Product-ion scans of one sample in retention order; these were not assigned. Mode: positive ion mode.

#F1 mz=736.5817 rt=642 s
668.593 ... 100 | 669.600 ... 36 | 670.594 ... 11 | 184.076 ... 7 | 668.457 ... 6 | 671.576 ... 4 | 670.537 ... 3 | 226.956 ... 3

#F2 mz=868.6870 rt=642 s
868.681 ... 100 | 158.965 ... 19 | 226.952 ... 18 | 743.450 ... 9 | 804.544 ... 7 | 146.982 ... 6 | 668.601 ... 6 | 668.565 ... 5 | 802.516 ... 5 | 619.478 ... 4 | 798.530 ... 4 | 804.442 ... 3 | 803.525 ... 3 | 745.485 ... 3 | 224.082 ... 3 | 621.516 ... 2 | 803.442 ... 2 | 487.230 ... 2 | 590.479 ... 2 | 165.006 ... 2 | 206.152 ... 2 | 620.465 ... 2 | 725.560 ... 2 | 200.941 ... 2 | 807.584 ... 2 | 459.036 ... 2 | 669.611 ... 2 | 669.565 ... 2

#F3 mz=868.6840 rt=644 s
868.684 ... 100 | 226.952 ... 15 | 158.962 ... 12 | 802.535 ... 6 | 804.555 ... 6 | 146.983 ... 6 | 743.444 ... 3 | 668.577 ... 3 | 206.152 ... 3 | 798.500 ... 2 | 620.492 ... 2 | 799.454 ... 2 | 597.514 ... 2 | 280.271 ... 2 | 256.929 ... 2 | 621.497 ... 2 | 745.450 ... 2 | 744.477 ... 2 | 746.387 ... 2 | 802.454 ... 2 | 464.857 ... 2 | 805.563 ... 2 | 313.261 ... 2 | 622.501 ... 2 | 619.469 ... 2 | 743.490 ... 2 | 690.590 ... 2 | 298.156 ... 2

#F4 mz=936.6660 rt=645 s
868.683 ... 100 | 869.686 ... 69 | 226.949 ... 43 | 870.690 ... 18 | 668.594 ... 12 | 158.966 ... 12 | 146.979 ... 9 | 619.472 ... 9 | 802.537 ... 8 | 804.531 ... 6 | 621.478 ... 5 | 803.545 ... 5 | 743.453 ... 5 | 869.466 ... 5 | 668.549 ... 4 | 256.962 ... 4 | 294.935 ... 4 | 669.598 ... 4 | 805.538 ... 4 | 868.525 ... 4 | 627.540 ... 3 | 525.369 ... 3 | 744.453 ... 3 | 313.270 ... 3

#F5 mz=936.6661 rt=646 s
868.682 ... 100 | 869.685 ... 57 | 226.946 ... 22 | 804.537 ... 15 | 870.695 ... 12 | 869.545 ... 8 | 802.529 ... 7 | 868.546 ... 6 | 870.628 ... 6 | 890.646 ... 6 | 668.581 ... 6 | 620.491 ... 6 | 743.447 ... 5 | 158.954 ... 4 | 668.525 ... 4 | 719.457 ... 4 | 868.422 ... 4 | 869.359 ... 4 | 868.474 ... 4 | 871.636 ... 4 | 146.988 ... 3 | 798.489 ... 3 | 619.480 ... 3 | 744.467 ... 3

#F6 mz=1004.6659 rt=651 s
868.686 ... 100 | 869.689 ... 67 | 226.949 ... 35 | 869.635 ... 20 | 868.581 ... 16 | 146.982 ... 15 | 870.681 ... 11 | 804.563 ... 11 | 362.929 ... 10 | 802.531 ... 9 | 430.891 ... 9 | 870.600 ... 8 | 352.896 ... 7 | 802.498 ... 7 | 158.958 ... 7 | 754.545 ... 6 | 803.558 ... 6 | 803.515 ... 6 | 805.523 ... 5 | 443.250 ... 5 | 531.177 ... 5 | 619.466 ... 5 | 745.449 ... 5 | 621.495 ... 5 | 867.952 ... 5 | 832.605 ... 5 | 134.006 ... 4 | 726.508 ... 4

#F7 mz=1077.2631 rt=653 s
1077.268 ... 100 | 226.952 ... 58 | 869.688 ... 50 | 355.066 ... 26 | 371.098 ... 23 | 804.528 ... 23 | 429.089 ... 21 | 868.690 ... 21 | 362.924 ... 20 | 804.572 ... 20 | 870.716 ... 17 | 359.029 ... 16 | 1075.562 ... 15 | 158.961 ... 14 | 299.062 ... 13 | 356.069 ... 12 | 803.532 ... 11 | 360.022 ... 11 | 804.441 ... 10 | 146.977 ... 9 | 270.976 ... 9 | 805.568 ... 8 | 372.117 ... 8 | 773.513 ... 8 | 802.525 ... 8 | 778.480 ... 8 | 445.093 ... 8 | 622.492 ... 8

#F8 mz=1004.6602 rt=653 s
868.685 ... 100 | 869.686 ... 77 | 226.950 ... 36 | 868.563 ... 25 | 870.684 ... 24 | 146.984 ... 12 | 743.474 ... 12 | 778.519 ... 11 | 802.519 ... 10 | 870.554 ... 9 | 158.964 ... 9 | 725.547 ... 8 | 868.456 ... 8 | 869.597 ... 8 | 779.507 ... 7 | 805.550 ... 7 | 270.963 ... 7 | 804.494 ... 7 | 868.341 ... 6 | 851.664 ... 6 | 798.474 ... 6 | 288.939 ... 6 | 870.618 ... 6 | 668.592 ... 6 | 619.482 ... 5

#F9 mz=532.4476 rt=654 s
532.450 ... 100 | 158.967 ... 13 | 109.098 ... 5 | 135.008 ... 5 | 375.019 ... 3

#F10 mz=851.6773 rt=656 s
851.682 ... 100 | 779.555 ... 29 | 158.965 ... 23 | 146.980 ... 22 | 226.946 ... 17 | 596.474 ... 14 | 645.531 ... 13 | 795.524 ... 13 | 723.508 ... 10 | 671.522 ... 9 | 780.530 ... 9 | 783.569 ... 8 | 574.485 ... 7 | 720.447 ... 7 | 599.514 ... 6 | 666.486 ... 6 | 575.471 ... 6 | 721.499 ... 6 | 782.553 ... 6 | 430.915 ... 6 | 646.540 ... 6 | 111.103 ... 6 | 200.953 ... 6 | 619.521 ... 6 | 595.392 ... 5 | 597.506 ... 5 | 294.937 ... 5 | 595.450 ... 5

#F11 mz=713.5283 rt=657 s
645.540 ... 100 | 646.542 ... 41 | 647.551 ... 19 | 646.464 ... 11 | 645.390 ... 8 | 642.574 ... 7 | 331.225 ... 6 | 648.598 ... 6 | 644.522 ... 6 | 655.450 ... 6 | 711.441 ... 5 | 131.087 ... 5 | 486.883 ... 5 | 226.947 ... 5 | 270.163 ... 5 | 379.212 ... 5 | 643.568 ... 5

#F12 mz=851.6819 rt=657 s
851.677 ... 100 | 158.965 ... 40 | 146.985 ... 23 | 226.955 ... 17 | 596.479 ... 13 | 779.542 ... 12 | 780.536 ... 12 | 720.462 ... 11 | 597.477 ... 10 | 782.584 ... 9 | 779.502 ... 8 | 645.556 ... 8 | 781.488 ... 7 | 781.575 ... 7 | 724.524 ... 7 | 671.509 ... 7 | 723.482 ... 7 | 162.021 ... 7 | 666.477 ... 7 | 164.982 ... 6 | 146.960 ... 6 | 782.512 ... 6 | 184.064 ... 6 | 484.329 ... 6 | 780.493 ... 5 | 228.958 ... 5 | 722.433 ... 5 | 550.263 ... 5

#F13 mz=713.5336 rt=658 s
645.545 ... 100 | 646.542 ... 38 | 647.551 ... 19 | 646.488 ... 18 | 146.985 ... 9 | 645.388 ... 7 | 642.583 ... 6 | 643.577 ... 5 | 238.918 ... 5 | 176.065 ... 5 | 163.073 ... 5 | 226.953 ... 5 | 528.432 ... 5 | 184.080 ... 4 | 273.997 ... 4 | 441.001 ... 4 | 245.232 ... 4

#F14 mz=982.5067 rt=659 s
778.543 ... 100 | 226.952 ... 55 | 779.543 ... 39 | 158.969 ... 25 | 719.454 ... 22 | 780.541 ... 20 | 850.675 ... 18 | 146.985 ... 16 | 595.471 ... 13 | 778.392 ... 10 | 851.679 ... 9 | 270.983 ... 9 | 294.934 ... 8 | 778.437 ... 8 | 725.559 ... 7 | 778.315 ... 7 | 779.443 ... 7 | 781.573 ... 6 | 720.445 ... 6 | 779.319 ... 6 | 783.597 ... 5 | 430.809 ... 5 | 175.962 ... 5 | 361.223 ... 5 | 776.521 ... 4 | 574.452 ... 4 | 227.946 ... 4 | 720.412 ... 4

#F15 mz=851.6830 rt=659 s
851.673 ... 100 | 146.983 ... 39 | 226.952 ... 24 | 782.566 ... 23 | 158.963 ... 21 | 779.543 ... 20 | 780.538 ... 17 | 720.462 ... 14 | 596.472 ... 13 | 783.579 ... 12 | 720.433 ... 9 | 597.483 ... 8 | 577.510 ... 8 | 596.398 ... 8 | 575.480 ... 8 | 722.453 ... 8 | 721.486 ... 7 | 723.487 ... 7 | 647.524 ... 7 | 783.537 ... 7 | 107.080 ... 7 | 781.557 ... 7 | 228.966 ... 7 | 645.542 ... 7 | 598.456 ... 7 | 599.500 ... 6 | 265.253 ... 6 | 671.516 ... 6

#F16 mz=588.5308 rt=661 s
332.289 ... 100 | 588.530 ... 76 | 333.293 ... 13 | 305.263 ... 11 | 226.952 ... 9 | 304.237 ... 8 | 109.108 ... 6 | 250.245 ... 6 | 586.389 ... 6 | 252.218 ... 5 | 134.974 ... 5 | 586.503 ... 5

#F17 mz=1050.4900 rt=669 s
778.534 ... 100 | 779.528 ... 59 | 226.951 ... 29 | 780.550 ... 26 | 719.476 ... 22 | 146.977 ... 17 | 595.449 ... 14 | 778.425 ... 13 | 720.474 ... 12 | 158.967 ... 10 | 778.368 ... 9 | 846.536 ... 9 | 782.570 ... 8 | 362.933 ... 8 | 596.475 ... 8 | 725.553 ... 8 | 430.905 ... 8 | 850.682 ... 7 | 474.945 ... 7 | 719.390 ... 7 | 769.513 ... 7 | 851.681 ... 6 | 804.460 ... 6 | 781.539 ... 6 | 566.910 ... 6 | 597.487 ... 6 | 722.431 ... 6 | 768.525 ... 6

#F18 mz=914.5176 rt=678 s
778.538 ... 100 | 146.983 ... 72 | 779.545 ... 58 | 719.463 ... 50 | 595.472 ... 47 | 596.469 ... 24 | 720.476 ... 21 | 780.548 ... 20 | 226.948 ... 20 | 573.476 ... 19 | 574.484 ... 14 | 719.386 ... 10 | 779.449 ... 10 | 782.563 ... 8 | 720.376 ... 8 | 463.221 ... 8 | 723.505 ... 7 | 778.385 ... 7 | 597.495 ... 7 | 850.649 ... 7 | 779.400 ... 6 | 780.453 ... 6 | 778.315 ... 6 | 721.431 ... 6 | 597.464 ... 5 | 207.036 ... 5 | 270.958 ... 5 | 599.500 ... 5

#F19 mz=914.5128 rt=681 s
778.534 ... 100 | 146.983 ... 97 | 595.468 ... 51 | 719.466 ... 46 | 779.539 ... 44 | 720.464 ... 22 | 780.534 ... 22 | 226.954 ... 14 | 573.487 ... 13 | 596.475 ... 13 | 597.490 ... 12 | 721.460 ... 11 | 779.429 ... 10 | 782.580 ... 10 | 574.499 ... 8 | 782.514 ... 8 | 723.477 ... 7 | 781.561 ... 7 | 596.356 ... 6 | 850.677 ... 6 | 522.274 ... 6 | 575.496 ... 6 | 158.968 ... 6 | 478.341 ... 6 | 850.568 ... 5 | 846.459 ... 5 | 437.182 ... 5 | 463.227 ... 5

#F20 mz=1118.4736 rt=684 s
778.530 ... 100 | 779.525 ... 54 | 226.953 ... 37 | 719.458 ... 16 | 780.534 ... 16 | 779.409 ... 13 | 362.922 ... 13 | 778.425 ... 11 | 847.515 ... 9 | 720.476 ... 9 | 778.355 ... 9 | 782.535 ... 7 | 783.576 ... 7 | 721.495 ... 7 | 781.473 ... 7 | 146.976 ... 6 | 723.482 ... 6 | 336.924 ... 6 | 721.424 ... 6 | 430.903 ... 6 | 294.921 ... 6 | 846.543 ... 6 | 781.539 ... 5 | 262.223 ... 5 | 285.896 ... 5 | 670.616 ... 5 | 720.394 ... 5 | 846.497 ... 5

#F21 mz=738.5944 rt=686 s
670.611 ... 100 | 671.616 ... 49 | 672.626 ... 11 | 184.072 ... 8 | 670.468 ... 5 | 672.568 ... 4

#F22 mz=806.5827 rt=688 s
670.611 ... 100 | 671.614 ... 47 | 146.982 ... 14 | 184.073 ... 14 | 672.613 ... 11 | 621.483 ... 8 | 804.561 ... 7 | 745.481 ... 7 | 599.506 ... 4 | 622.496 ... 4 | 623.495 ... 3

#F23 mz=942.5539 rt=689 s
226.952 ... 100 | 158.963 ... 38 | 670.607 ... 17 | 294.936 ... 10 | 671.624 ... 7 | 804.563 ... 7 | 146.981 ... 7 | 671.551 ... 6 | 227.955 ... 6 | 805.558 ... 4 | 806.554 ... 4 | 672.624 ... 4 | 621.479 ... 3 | 623.493 ... 3

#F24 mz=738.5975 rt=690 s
670.607 ... 100 | 671.610 ... 54 | 672.614 ... 13 | 184.071 ... 3

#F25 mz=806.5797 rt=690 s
670.609 ... 100 | 671.616 ... 45 | 146.982 ... 23 | 184.070 ... 19 | 672.620 ... 16 | 621.480 ... 14 | 745.479 ... 8 | 671.493 ... 5 | 599.510 ... 5 | 804.524 ... 5 | 622.476 ... 4 | 623.487 ... 4 | 746.485 ... 4 | 747.483 ... 3

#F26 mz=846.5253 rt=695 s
778.529 ... 100 | 158.965 ... 84 | 146.980 ... 80 | 226.950 ... 69 | 595.463 ... 60 | 779.535 ... 45 | 719.459 ... 41 | 644.589 ... 28 | 573.489 ... 22 | 780.538 ... 18 | 720.469 ... 17 | 596.471 ... 15 | 645.591 ... 13 | 597.466 ... 11 | 595.397 ... 9 | 158.928 ... 7 | 721.481 ... 7 | 782.576 ... 7 | 463.201 ... 6 | 719.328 ... 6 | 596.348 ... 6 | 147.989 ... 5 | 164.984 ... 5 | 721.432 ... 5 | 574.491 ... 5 | 160.966 ... 5 | 723.481 ... 5 | 123.119 ... 4

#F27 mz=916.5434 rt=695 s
226.951 ... 100 | 778.528 ... 30 | 158.965 ... 27 | 146.981 ... 23 | 595.467 ... 16 | 779.532 ... 12 | 644.589 ... 12 | 719.462 ... 11 | 294.943 ... 8 | 645.594 ... 6 | 720.470 ... 6 | 227.952 ... 6 | 596.468 ... 6 | 782.571 ... 6 | 780.561 ... 6 | 780.520 ... 5 | 721.464 ... 5 | 723.500 ... 4 | 783.575 ... 4 | 573.481 ... 3 | 719.336 ... 3 | 782.510 ... 3

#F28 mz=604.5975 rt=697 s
264.264 ... 100 | 282.270 ... 22 | 265.268 ... 18 | 250.253 ... 13 | 252.264 ... 10 | 602.544 ... 9 | 264.202 ... 7 | 109.092 ... 5 | 226.796 ... 5 | 342.284 ... 5 | 265.218 ... 5 | 252.186 ... 5

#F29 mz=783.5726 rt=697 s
644.594 ... 100 | 184.073 ... 65 | 645.594 ... 59 | 146.982 ... 55 | 646.600 ... 18 | 599.500 ... 15 | 596.461 ... 11 | 723.494 ... 10 | 600.496 ... 9 | 577.515 ... 8 | 724.503 ... 8 | 780.544 ... 7 | 597.479 ... 7 | 783.571 ... 6 | 578.519 ... 6 | 779.531 ... 6 | 575.479 ... 5 | 185.079 ... 5 | 720.458 ... 5 | 721.457 ... 5 | 644.456 ... 4 | 148.988 ... 4 | 597.391 ... 3 | 109.102 ... 3 | 577.476 ... 3 | 147.986 ... 3 | 647.602 ... 3

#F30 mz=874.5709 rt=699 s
226.952 ... 100 | 158.964 ... 99 | 621.483 ... 32 | 670.615 ... 26 | 146.984 ... 19 | 670.578 ... 17 | 805.565 ... 16 | 806.567 ... 13 | 804.560 ... 13 | 804.501 ... 11 | 671.607 ... 10 | 226.897 ... 9 | 745.453 ... 9 | 747.443 ... 8 | 747.487 ... 7 | 623.503 ... 7 | 622.513 ... 7 | 225.109 ... 7 | 735.610 ... 6 | 807.604 ... 6 | 184.080 ... 6 | 808.573 ... 6 | 465.241 ... 5 | 228.942 ... 5 | 227.956 ... 5 | 621.422 ... 5 | 809.476 ... 5 | 622.394 ... 4

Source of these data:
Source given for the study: animalia
MS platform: maXis
Preparation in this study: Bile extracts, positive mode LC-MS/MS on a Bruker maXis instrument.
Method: positive mode LC-MS/MS, maXis
Material: bile
Title: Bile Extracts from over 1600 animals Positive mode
